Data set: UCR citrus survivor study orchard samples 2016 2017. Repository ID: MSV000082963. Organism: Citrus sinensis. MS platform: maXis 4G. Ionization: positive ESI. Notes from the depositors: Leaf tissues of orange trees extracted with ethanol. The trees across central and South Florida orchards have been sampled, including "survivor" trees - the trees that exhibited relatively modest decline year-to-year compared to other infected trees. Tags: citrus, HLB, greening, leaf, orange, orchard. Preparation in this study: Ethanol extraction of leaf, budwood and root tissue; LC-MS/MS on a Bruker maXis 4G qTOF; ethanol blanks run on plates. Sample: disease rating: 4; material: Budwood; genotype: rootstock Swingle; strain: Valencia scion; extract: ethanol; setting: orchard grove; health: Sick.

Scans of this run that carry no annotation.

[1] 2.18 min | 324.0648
<mz>121.028 152.018 159.026 163.012 163.054 172.069 177.025 177.995 178.028 179.992 180.998 185.049 192.042 194.023 195.079 203.026 204.039 205.042 221.013 221.039 236.923 239.071 267.050 271.094 271.132 278.056 281.075 324.066</mz>
<intensity>9.3 14.5 4.2 5.4 13.2 4.8 6.1 7.0 13.2 3.7 3.7 4.5 4.9 3.7 4.8 4.0 6.0 4.0 8.1 38.6 5.4 5.8 5.7 6.1 3.9 7.9 14.5 100.0</intensity>

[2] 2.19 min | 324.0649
<mz>120.044 132.011 148.063 149.041 151.996 160.010 163.048 174.095 175.037 178.032 187.032 189.069 203.034 204.032 205.057 221.035 228.042 229.103 238.084 253.081 254.085 272.049 281.078 297.113 299.087 300.883 322.190 324.067</mz>
<intensity>13.8 8.6 12.6 9.7 10.4 10.0 11.2 9.7 8.2 8.2 10.0 10.4 21.9 10.8 11.5 43.5 10.8 9.7 12.3 10.8 8.9 9.3 23.4 15.2 11.5 11.5 10.0 100.0</intensity>

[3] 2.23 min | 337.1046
<mz>81.031 88.008 97.062 127.040 141.023 145.032 147.040 155.036 177.100 195.036 195.108 204.028 231.054 235.006 239.082 245.078 248.996 269.097 284.092 293.883 299.116 303.084 304.072 313.184 319.279 328.185 335.075 337.104</mz>
<intensity>8.6 4.9 7.4 7.6 4.0 4.4 7.9 4.4 4.7 4.4 22.4 3.4 6.6 4.4 4.9 3.7 4.6 4.2 3.5 5.1 7.1 4.7 7.6 5.2 4.2 5.7 3.4 100.0</intensity>

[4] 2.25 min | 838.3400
<mz>136.076 183.001 199.200 250.097 253.089 285.133 286.123 329.137 337.096 343.035 360.196 369.158 401.187 403.160 451.073 454.293 503.121 512.318 578.030 672.674 690.600 691.273 793.342 810.342 820.334 821.341 826.935 838.336</mz>
<intensity>9.8 10.5 11.3 11.3 12.7 18.5 9.1 10.9 12.0 9.1 9.8 9.5 11.6 9.8 10.9 11.3 9.5 10.5 9.5 10.9 9.8 21.8 12.7 21.5 14.2 9.8 9.8 100.0</intensity>

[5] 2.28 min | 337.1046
<mz>77.954 84.043 87.003 97.029 118.044 121.074 129.065 133.026 147.048 163.035 177.054 194.978 218.994 251.101 255.018 266.043 266.079 270.082 281.065 299.143 303.049 314.084 315.034 325.114 333.071 337.105</mz>
<intensity>3.3 4.3 5.1 4.1 3.5 5.3 4.5 4.1 5.1 10.6 2.6 2.8 3.5 6.9 5.3 4.1 5.9 3.5 5.9 3.5 4.5 4.5 4.5 5.9 7.3 100.0</intensity>

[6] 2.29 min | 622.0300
<mz>147.036 179.066 180.049 189.016 237.067 265.148 286.930 291.940 303.049 322.111 326.083 339.088 365.136 371.980 375.144 392.122 413.972 465.099 475.991 477.984 513.200 531.003 540.004 542.113 558.011 587.537 619.296 622.032</mz>
<intensity>6.7 4.8 6.1 6.1 6.3 6.1 5.2 6.7 28.1 5.0 5.0 6.3 6.3 5.4 7.6 5.9 8.0 5.2 13.8 7.3 5.0 6.1 10.9 7.3 5.9 6.9 6.1 100.0</intensity>

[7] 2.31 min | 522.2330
<mz>121.032 121.060 134.049 137.098 138.094 145.032 147.124 151.043 151.079 165.089 175.035 177.056 205.094 213.128 223.093 231.828 237.002 253.039 307.095 387.204 391.087 402.070 413.922 432.701 481.952 518.993 520.135 522.236</mz>
<intensity>42.3 13.9 12.9 14.4 19.9 17.4 13.4 13.4 13.4 12.9 13.9 20.9 17.9 16.4 100.0 13.4 12.9 14.9 15.4 22.9 16.4 16.9 14.9 20.4 18.4 16.4 18.9 96.0</intensity>

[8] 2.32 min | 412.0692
<mz>105.015 121.027 127.038 163.068 175.041 185.034 208.112 229.081 232.010 235.038 238.138 245.029 249.048 249.960 250.018 251.021 252.011 272.063 333.038 341.241 349.076 355.055 366.123 371.704 382.087 391.934 402.056 410.102</mz>
<intensity>6.8 17.5 17.0 7.4 6.8 6.1 7.0 5.9 6.3 5.0 6.8 5.2 6.8 6.3 100.0 11.4 7.0 5.2 8.5 6.8 6.8 5.9 7.4 6.1 5.9 6.5 5.5 32.7</intensity>

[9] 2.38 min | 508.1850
<mz>121.064 127.041 131.048 139.041 149.094 155.062 177.055 194.073 198.088 203.080 210.092 214.142 219.026 231.045 240.820 242.120 243.128 246.164 251.030 251.070 260.122 276.120 281.136 282.019 326.142 327.140 344.085 508.188</mz>
<intensity>12.9 21.4 15.3 16.5 12.5 14.5 47.2 10.9 12.5 10.5 14.1 11.3 15.7 10.9 12.5 100.0 11.7 10.5 15.7 29.0 22.6 11.3 11.3 11.3 18.5 25.0 14.1 78.6</intensity>

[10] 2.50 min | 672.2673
<mz>121.065 134.035 137.061 145.028 149.054 175.040 176.044 177.025 177.056 178.061 201.061 207.067 219.072 231.062 279.098 281.027 325.112 337.103 339.105 347.078 348.081 355.120 369.110 475.186 476.200 624.251 654.251 672.266</mz>
<intensity>30.0 8.6 8.6 14.7 8.4 16.6 11.5 8.0 100.0 15.5 10.5 64.8 9.6 8.2 8.6 8.4 13.0 8.6 11.7 43.2 8.8 17.2 21.2 16.8 10.3 25.0 13.8 51.2</intensity>

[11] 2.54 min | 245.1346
<mz>81.070 117.094 129.051 131.050 148.068 161.064 170.074 175.041 181.081 187.096 189.020 189.056 190.062 200.049 213.056 229.088</mz>
<intensity>30.8 18.7 23.1 36.3 31.9 19.8 29.7 18.7 40.6 26.4 23.1 100.0 41.8 22.0 38.4 44.0</intensity>

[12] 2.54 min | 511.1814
<mz>99.008 145.018 145.063 152.070 163.069 175.041 177.057 178.058 179.063 211.140 223.096 224.101 229.090 234.988 251.069 281.078 285.099 326.139 370.996 385.136 387.047 398.163 465.161 467.186 503.077 508.592 509.168 511.180</mz>
<intensity>17.6 16.0 13.3 17.2 21.9 25.0 28.5 15.6 21.5 13.3 100.0 16.0 17.6 21.5 17.2 17.2 16.8 14.8 15.6 15.6 20.3 13.7 14.5 17.2 13.7 14.8 18.4 56.2</intensity>

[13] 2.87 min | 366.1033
<mz>85.028 129.056 153.020 170.995 177.054 182.997 185.014 189.037 201.007 203.024 207.065 219.019 221.027 228.033 237.030 261.052 269.032 302.075 303.085 304.089 305.088 325.075 334.082 341.029 343.022 343.087 346.094 359.045</mz>
<intensity>10.3 5.5 43.4 5.3 40.2 6.0 8.8 5.3 5.8 9.9 7.0 24.7 6.5 6.7 11.5 6.0 5.6 5.3 72.1 8.7 5.4 73.1 100.0 7.2 6.0 93.9 6.6 8.0</intensity>

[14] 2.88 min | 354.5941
<mz>98.978 137.047 143.002 145.034 147.083 153.016 173.018 177.057 214.049 219.017 233.031 237.028 251.064 255.032 257.060 259.039 261.043 267.023 287.009 303.022 303.086 304.070 325.110 326.322 334.038 334.084 343.047 343.088</mz>
<intensity>13.4 13.9 18.2 10.8 12.1 56.7 13.9 45.5 13.0 25.5 10.8 17.7 10.8 10.8 10.4 10.8 31.6 11.7 13.9 17.7 67.1 24.7 14.3 13.4 13.0 43.3 16.0 100.0</intensity>

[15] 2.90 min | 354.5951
<mz>98.976 110.037 112.982 124.991 135.846 153.023 173.998 177.054 190.077 200.984 212.959 219.109 221.019 261.051 269.031 273.065 282.060 303.090 304.056 306.240 325.086 325.400 326.061 334.077 338.074 343.008 343.045 343.086</mz>
<intensity>10.0 13.0 10.0 17.6 10.0 10.9 10.9 19.7 10.5 21.8 10.5 12.5 13.8 28.4 16.3 13.8 14.6 28.9 13.4 10.5 15.1 10.5 13.8 100.0 10.9 12.1 12.5 88.3</intensity>

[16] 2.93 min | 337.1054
<mz>109.101 119.044 131.069 137.056 149.156 151.094 157.990 167.071 177.050 188.016 189.102 205.092 205.118 213.055 215.014 221.010 227.077 234.065 240.929 246.055 261.073 274.076 278.924 287.049 294.074 301.141 302.036 337.104</mz>
<intensity>2.5 4.7 3.5 5.5 2.5 5.1 4.9 10.0 6.1 5.7 4.3 4.3 5.5 3.3 5.3 4.5 8.2 4.3 4.5 3.3 4.9 5.7 3.5 3.7 5.7 4.5 3.3 100.0</intensity>

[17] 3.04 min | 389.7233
<mz>86.097 127.037 130.065 132.084 159.097 165.098 185.100 201.762 255.170 293.073 333.180 337.077 340.205 340.804 347.054 349.151 353.705 354.179 354.212 354.708 360.062 375.724 376.226 376.710 381.217 384.931 388.132 389.723</mz>
<intensity>5.9 6.0 4.0 3.8 4.2 3.8 7.8 3.6 5.2 3.6 3.7 3.7 12.2 4.4 5.2 5.2 4.2 6.3 6.7 8.9 5.2 8.1 15.9 4.1 5.7 3.7 5.1 100.0</intensity>

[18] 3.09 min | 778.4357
<mz>109.029 130.063 157.063 167.071 169.099 177.055 178.060 194.127 237.130 279.049 303.083 317.032 319.281 325.063 333.059 351.215 385.105 480.235 485.189 491.096 494.094 515.141 584.702 593.308 692.383 750.444 761.428 778.438</mz>
<intensity>2.8 3.9 4.1 3.3 2.8 5.4 3.8 2.7 3.3 2.7 2.8 3.1 4.0 2.8 3.2 3.1 2.8 2.6 2.7 2.8 2.8 3.1 2.7 2.8 2.8 8.4 3.0 100.0</intensity>

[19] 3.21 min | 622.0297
<mz>85.028 129.057 147.070 153.020 163.080 165.094 171.034 191.070 195.033 263.050 270.004 281.060 317.104 318.102 319.108 325.112 326.120 359.115 365.134 415.968 417.124 445.157 463.167 477.983 479.156 539.992 611.550 622.032</mz>
<intensity>10.0 12.3 9.4 29.8 5.1 5.3 7.9 25.9 7.1 5.9 5.1 5.3 100.0 22.8 5.1 14.4 5.9 7.0 5.4 5.9 8.0 6.8 14.8 5.3 7.7 5.3 5.7 99.6</intensity>

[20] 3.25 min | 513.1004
<mz>114.057 145.030 176.087 177.055 178.058 189.061 199.035 201.054 201.123 227.050 244.075 259.093 269.080 280.013 281.084 283.102 289.002 290.024 317.081 337.056 345.050 348.107 349.012 387.025 467.127 479.401 510.170 513.107</mz>
<intensity>6.8 8.5 10.7 49.7 7.1 7.6 13.1 9.6 7.6 8.7 9.6 7.6 12.3 7.4 10.4 9.0 8.7 8.7 9.0 51.4 7.9 8.5 8.7 7.4 7.1 11.5 10.1 100.0</intensity>

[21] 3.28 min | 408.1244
<mz>120.035 128.041 133.105 159.024 163.073 167.072 175.041 176.054 177.996 178.034 194.022 203.030 204.035 205.047 218.984 221.039 223.026 247.033 278.059 288.100 294.156 308.917 324.064 325.066 326.066 360.083 382.430 408.125</mz>
<intensity>4.6 3.5 3.8 4.8 4.9 4.3 3.9 6.3 6.2 5.9 6.2 4.3 5.1 4.4 4.8 32.5 4.7 3.5 8.7 3.8 3.7 3.5 100.0 16.2 7.1 4.8 3.5 91.3</intensity>

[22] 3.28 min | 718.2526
<mz>137.024 137.062 149.059 151.034 161.058 163.078 165.087 175.074 177.058 191.070 201.051 203.110 209.081 210.085 233.080 235.102 325.110 327.122 330.097 337.119 355.124 356.125 387.144 388.150 399.143 417.149 607.729 621.434</mz>
<intensity>8.4 15.3 10.8 11.0 7.1 7.5 8.8 12.3 35.7 32.0 9.7 9.5 62.8 10.3 7.5 7.1 9.0 6.9 9.2 9.0 14.2 7.7 100.0 24.1 7.7 9.2 8.0 6.9</intensity>

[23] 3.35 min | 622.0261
<mz>86.085 95.085 127.037 181.048 183.987 187.113 207.066 212.915 213.052 214.961 221.883 239.098 248.065 257.720 268.989 292.920 313.165 317.068 322.251 325.109 370.078 393.954 505.144 509.548 516.628 540.007 558.177 622.032</mz>
<intensity>4.4 4.2 6.4 10.9 4.4 5.1 16.4 4.5 12.8 4.0 3.9 4.2 4.2 5.5 4.0 4.4 6.7 5.6 4.2 6.9 5.9 4.0 5.8 5.5 5.8 7.6 4.4 100.0</intensity>

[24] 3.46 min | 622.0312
<mz>137.060 145.020 177.042 180.075 199.190 201.057 207.062 209.081 227.885 247.933 271.017 274.926 287.948 322.758 336.223 339.132 351.000 365.128 366.133 366.164 413.968 435.083 478.003 539.990 567.346 609.181 619.265 622.028</mz>
<intensity>5.1 5.1 4.2 5.4 5.4 4.6 4.6 5.1 6.8 11.5 5.7 7.4 8.3 6.1 5.4 6.8 4.4 4.4 6.2 5.2 17.4 4.7 4.4 7.9 5.2 4.4 5.6 100.0</intensity>

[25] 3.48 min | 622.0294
<mz>85.028 119.084 145.028 152.103 177.055 179.039 203.120 212.120 246.073 265.084 279.059 290.917 304.101 312.002 319.058 333.970 336.947 355.114 365.154 391.978 444.035 475.992 477.991 540.009 543.262 558.010 578.667 622.032</mz>
<intensity>3.6 3.7 3.3 3.5 7.1 3.9 4.3 5.1 5.0 5.1 3.7 3.9 4.7 3.7 3.7 3.6 3.7 11.8 3.7 6.6 3.7 3.7 6.1 3.6 3.7 6.4 3.9 100.0</intensity>

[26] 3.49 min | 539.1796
<mz>121.029 122.035 127.037 149.067 189.091 193.088 207.065 281.077 299.098 307.107 308.133 309.053 311.051 316.039 324.061 377.118 378.117 392.131 393.131 395.480 442.993 464.140 481.118 498.491 507.496 507.993 518.984 539.179</mz>
<intensity>100.0 8.2 3.3 5.3 7.8 3.5 12.4 14.2 3.3 4.1 3.6 11.7 3.3 4.7 7.0 35.1 7.0 5.0 4.1 7.3 4.2 6.0 3.3 10.1 12.6 3.6 4.0 51.6</intensity>

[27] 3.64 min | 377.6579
<mz>105.034 147.048 156.091 156.143 163.040 173.059 173.186 177.093 195.139 217.105 248.136 257.043 281.005 293.134 294.896 310.046 319.279 332.153 354.151 359.653 363.021 363.151 368.653 369.130 369.159 370.664 374.017 377.657</mz>
<intensity>7.0 9.3 5.7 9.0 7.0 6.3 10.0 6.3 6.0 11.0 15.7 9.3 6.7 6.7 6.3 13.7 11.7 7.0 10.3 9.3 8.7 6.7 20.7 7.3 9.3 9.0 6.0 100.0</intensity>

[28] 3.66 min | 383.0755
<mz>105.010 105.034 106.036 145.097 175.040 187.040 212.922 232.055 243.170 257.080 258.077 260.957 301.016 303.059 312.966 313.124 313.146 318.991 320.063 324.056 331.215 351.091 357.008 358.060 367.269 377.146 381.220 383.079</mz>
<intensity>6.2 100.0 10.4 5.1 4.9 7.8 4.5 4.2 5.1 3.8 5.3 4.3 5.3 3.8 7.4 6.2 9.5 7.2 4.5 6.6 6.8 5.9 4.5 4.0 4.9 6.4 7.2 11.5</intensity>

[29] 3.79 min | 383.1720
<mz>81.029 81.069 85.030 114.037 132.992 135.045 136.047 153.055 154.060 163.038 182.988 187.075 192.917 214.887 215.039 221.117 257.066 260.934 285.057 300.954 303.179 313.051 313.137 343.045 360.054 367.260 379.061 381.184</mz>
<intensity>5.6 4.6 4.6 5.6 6.3 45.0 5.1 100.0 13.3 4.8 6.1 4.6 5.1 6.8 6.8 46.0 7.0 6.5 6.8 4.8 6.1 5.1 12.1 4.8 8.5 5.1 6.5 6.3</intensity>

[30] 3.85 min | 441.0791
<mz>85.030 105.035 127.040 137.063 154.096 175.026 191.032 205.083 213.147 219.014 225.166 246.029 252.062 252.913 276.229 305.057 312.030 319.043 319.127 321.006 321.127 359.087 371.149 391.020 397.152 438.307 439.132 441.083</mz>
<intensity>8.4 16.1 10.4 16.4 6.4 7.7 8.7 8.7 10.1 7.0 6.4 7.7 7.4 9.4 9.7 6.4 6.4 8.4 7.4 6.4 7.0 6.4 21.1 10.1 7.0 8.4 9.7 100.0</intensity>

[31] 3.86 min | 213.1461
<mz>125.980 162.008 170.956 185.070 195.127 196.899 213.145</mz>
<intensity>13.1 8.1 5.4 12.4 14.3 10.0 100.0</intensity>

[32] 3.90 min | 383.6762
<mz>147.042 180.994 183.067 207.096 208.092 230.097 233.107 240.102 245.090 248.129 269.092 313.137 314.145 326.127 332.124 355.171 360.677 361.177 369.150 369.686 374.671 375.177 376.680 377.175 377.674 379.068 381.193 383.675</mz>
<intensity>2.4 2.3 1.6 2.0 1.5 1.5 2.2 1.5 2.0 1.6 1.7 3.5 1.9 1.6 1.5 1.9 1.6 2.8 2.2 4.8 14.6 3.3 1.6 2.2 1.9 3.5 2.2 100.0</intensity>

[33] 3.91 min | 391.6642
<mz>86.094 129.052 130.066 136.074 147.038 164.027 187.093 191.070 210.143 225.013 240.043 253.065 266.025 270.025 273.114 294.061 300.717 306.142 320.146 323.091 349.140 362.128 381.666 382.661 383.663 384.162 385.092 391.661</mz>
<intensity>6.7 8.2 4.8 8.0 6.5 5.5 9.9 5.3 5.7 5.0 6.7 8.0 5.0 6.5 5.5 6.7 5.7 4.8 4.8 5.0 6.5 5.7 5.7 24.6 8.4 5.9 4.8 100.0</intensity>

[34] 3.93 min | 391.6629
<mz>81.070 108.051 208.071 222.057 236.038 247.105 260.137 272.122 273.084 301.174 306.130 308.088 312.120 330.096 333.100 334.150 334.882 352.154 355.860 359.146 360.145 361.101 369.172 376.665 382.661 383.156 390.146 391.660</mz>
<intensity>6.9 6.9 9.2 7.2 7.5 9.2 7.5 9.2 10.6 7.8 7.5 6.9 7.2 8.1 7.2 6.7 7.5 11.7 6.7 7.2 7.5 8.3 6.7 6.9 38.6 15.0 6.7 100.0</intensity>

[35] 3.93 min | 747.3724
<mz>298.142 368.675 374.674 383.679 384.183 384.681 389.205 466.197 484.297 486.243 496.232 504.039 530.297 563.173 600.274 602.927 609.298 689.982 692.378 704.398 720.368 721.379 722.385 723.388 728.404 732.366 733.383 747.366</mz>
<intensity>14.0 16.5 14.8 100.0 27.0 20.6 9.2 10.2 9.9 11.5 10.2 9.2 9.2 11.2 8.6 8.6 9.2 9.9 8.4 17.1 43.5 10.4 36.4 12.5 14.2 34.6 24.4 52.1</intensity>

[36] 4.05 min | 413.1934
<mz>121.029 137.061 140.073 145.050 166.051 167.045 221.025 234.113 247.993 251.075 255.141 269.173 278.096 286.069 333.103 336.094 355.683 359.125 366.077 375.230 379.044 388.110 388.286 391.000 393.075 396.181 399.127 411.224</mz>
<intensity>14.8 3.7 4.9 4.5 100.0 8.3 3.2 28.0 3.6 4.2 3.6 5.4 4.2 4.5 5.4 5.4 3.4 5.1 3.7 4.6 4.3 3.9 3.7 3.6 4.2 12.1 3.6 4.3</intensity>

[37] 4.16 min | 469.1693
<mz>78.099 97.024 125.096 129.021 135.046 145.048 153.055 159.008 159.029 173.018 201.163 221.057 221.117 281.202 309.043 331.183 331.982 337.086 343.110 352.997 379.120 381.872 383.145 385.052 417.825 423.991 427.082 466.744</mz>
<intensity>9.8 7.8 6.3 7.2 27.9 30.5 100.0 7.2 6.6 8.3 15.8 6.6 52.0 19.0 6.3 5.7 6.6 6.6 6.6 5.7 6.6 7.5 7.8 9.2 9.2 6.9 8.9 6.6</intensity>

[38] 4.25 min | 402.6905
<mz>130.065 170.062 189.060 190.078 220.094 223.095 230.228 240.103 256.098 259.113 282.097 314.904 324.658 333.330 339.164 340.663 358.892 360.166 367.149 368.762 379.689 380.175 382.152 383.703 389.701 390.690 394.711 402.692</mz>
<intensity>15.5 2.6 2.3 3.3 3.0 5.4 4.2 2.5 3.4 3.5 2.3 3.5 2.6 2.7 4.2 2.3 4.1 2.8 3.4 2.9 2.8 2.4 2.5 2.8 5.5 2.7 3.2 100.0</intensity>

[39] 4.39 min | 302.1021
<mz>121.026 169.017 170.069 198.052 212.078 212.937 213.078 214.984 230.045 232.105 241.017 241.038 241.077 242.084 243.125 258.073 259.097 260.095 269.066 273.061 284.099 286.079 287.078 288.022 288.083 290.074 300.278 302.105</mz>
<intensity>8.0 5.0 10.0 15.8 7.3 8.8 5.8 5.3 8.0 5.5 5.5 5.8 34.8 13.3 8.5 7.0 9.3 6.3 47.4 8.8 10.5 6.0 43.8 6.5 6.8 6.0 5.3 100.0</intensity>

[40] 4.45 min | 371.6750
<mz>148.026 177.100 185.064 229.093 232.028 244.091 254.112 255.113 272.919 285.143 298.113 309.158 312.083 326.022 326.663 327.152 327.651 328.150 333.050 340.663 347.032 349.665 350.160 351.165 360.091 362.674 365.030 371.675</mz>
<intensity>4.7 4.8 4.2 4.1 5.4 4.5 6.4 3.7 5.2 4.4 3.7 3.8 4.1 3.8 3.8 13.1 11.3 13.6 8.6 21.9 4.4 9.0 4.1 4.1 7.2 4.5 4.0 100.0</intensity>

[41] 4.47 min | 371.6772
<mz>118.976 137.027 195.068 203.069 216.031 221.106 242.083 243.134 263.317 269.109 284.115 285.151 290.134 307.161 311.140 314.107 320.133 327.160 327.654 328.153 332.045 335.666 341.671 349.662 350.163 362.676 363.186 371.676</mz>
<intensity>5.6 4.9 6.7 4.5 5.4 4.5 4.7 7.6 4.9 7.4 5.1 5.8 6.5 4.9 6.0 4.9 5.6 13.6 8.2 5.3 6.0 16.3 5.1 14.2 8.5 7.8 5.6 100.0</intensity>

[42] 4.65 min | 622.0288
<mz>172.119 196.969 199.123 207.070 256.149 269.939 284.058 286.086 287.946 292.927 294.039 294.095 299.158 307.181 311.950 353.956 365.138 413.982 449.695 458.191 476.016 481.265 495.200 540.015 541.015 558.010 569.238 622.026</mz>
<intensity>4.0 4.7 4.2 5.1 6.1 4.5 4.8 4.8 4.2 4.2 4.7 4.7 4.2 5.5 4.5 6.5 6.8 5.5 4.3 4.5 11.3 5.1 6.1 8.5 5.8 6.3 4.5 100.0</intensity>

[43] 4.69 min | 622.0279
<mz>109.030 148.086 167.941 207.066 207.135 209.978 211.057 216.915 219.900 226.930 246.923 336.944 338.126 347.891 351.959 382.051 393.971 399.068 415.440 454.852 476.004 495.201 540.001 541.009 554.388 558.013 620.280 622.031</mz>
<intensity>9.6 8.5 5.2 5.4 5.0 4.6 6.7 4.8 4.6 5.7 7.6 5.9 9.4 5.0 7.4 5.2 7.2 7.6 7.8 4.8 10.0 4.6 14.1 8.5 5.2 4.8 6.1 100.0</intensity>

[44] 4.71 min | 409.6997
<mz>130.064 170.075 171.080 183.071 208.107 236.088 236.975 247.117 249.012 316.170 322.936 345.168 345.661 352.123 358.173 360.200 367.699 371.209 374.128 374.179 387.709 390.723 391.220 395.701 396.196 396.704 406.185 409.696</mz>
<intensity>16.2 2.5 2.8 2.7 2.3 2.4 2.5 2.8 2.7 2.8 2.4 7.4 4.6 2.8 2.8 4.2 2.6 2.8 2.9 7.3 3.3 4.6 4.1 3.3 2.7 2.5 4.6 100.0</intensity>

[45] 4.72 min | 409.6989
<mz>125.044 130.064 138.108 194.070 194.085 203.066 235.102 239.124 242.083 273.055 274.150 285.151 322.102 330.930 334.116 342.173 344.117 345.160 354.686 359.153 360.175 373.697 374.168 387.189 387.713 393.146 396.717 409.697</mz>
<intensity>1.8 16.2 1.8 1.6 2.2 2.5 1.6 2.0 1.6 1.6 1.9 1.6 1.5 1.6 1.5 1.5 1.9 3.1 1.5 1.6 3.2 2.2 2.8 1.6 1.6 1.9 1.7 100.0</intensity>

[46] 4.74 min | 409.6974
<mz>93.067 125.070 170.053 176.985 185.082 204.976 223.076 229.088 252.901 281.067 297.127 306.120 307.847 314.057 315.840 326.106 331.672 342.863 347.024 349.164 350.904 351.667 352.107 360.167 377.268 395.694 395.951 409.697</mz>
<intensity>5.8 5.1 4.9 4.7 4.7 5.8 7.0 6.4 5.3 7.0 4.5 4.3 5.6 4.9 4.3 4.3 5.6 4.5 4.5 4.3 5.3 6.4 6.4 5.8 6.2 14.2 7.4 100.0</intensity>

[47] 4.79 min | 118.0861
<mz>117.954 118.060 118.086 118.122</mz>
<intensity>8.5 10.4 100.0 4.6</intensity>

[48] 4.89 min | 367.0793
<mz>170.107 183.971 207.056 259.091 293.023 301.979 317.095 321.207 323.872 330.065 336.928 340.033 363.444 365.130 367.083</mz>
<intensity>4.0 3.1 4.2 3.5 6.2 3.3 5.0 4.2 3.3 5.5 3.3 2.2 3.1 30.3 100.0</intensity>

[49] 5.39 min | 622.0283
<mz>90.977 142.942 168.000 223.931 225.055 232.924 243.948 247.930 271.184 278.986 284.118 297.055 302.138 306.807 312.952 329.962 347.976 349.930 363.240 370.851 465.154 496.005 539.997 553.890 554.856 558.014 582.252 622.031</mz>
<intensity>4.6 4.8 6.1 6.1 5.5 7.1 6.1 5.7 5.5 7.1 4.8 5.2 5.7 5.9 5.0 10.0 5.0 5.5 5.2 6.8 5.0 5.5 8.2 4.8 7.7 5.0 7.1 100.0</intensity>

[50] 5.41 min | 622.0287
<mz>168.006 206.985 214.986 243.940 273.082 288.005 296.258 301.943 311.793 320.886 331.210 337.107 366.174 393.304 393.977 462.808 475.999 477.996 486.342 487.890 540.006 542.001 545.748 549.839 555.318 568.410 577.895 622.027</mz>
<intensity>5.4 6.8 5.6 5.4 4.5 5.0 8.3 4.7 5.9 4.7 4.7 5.2 5.9 10.2 7.7 4.7 7.0 5.9 5.0 7.4 7.7 5.0 5.0 5.9 7.7 8.8 5.0 100.0</intensity>

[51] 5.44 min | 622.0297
<mz>90.981 121.028 135.003 146.097 156.982 183.984 188.029 224.977 225.929 250.910 251.925 269.936 275.092 318.932 329.947 365.133 413.975 417.912 441.922 455.138 477.991 540.009 541.017 564.068 570.979 583.122 602.788 622.032</mz>
<intensity>4.3 4.3 4.5 10.2 5.6 7.1 6.3 9.5 9.9 6.3 5.0 9.5 5.8 4.5 5.6 5.8 11.4 5.8 5.8 4.8 6.0 20.7 4.5 6.7 5.0 6.5 4.8 100.0</intensity>
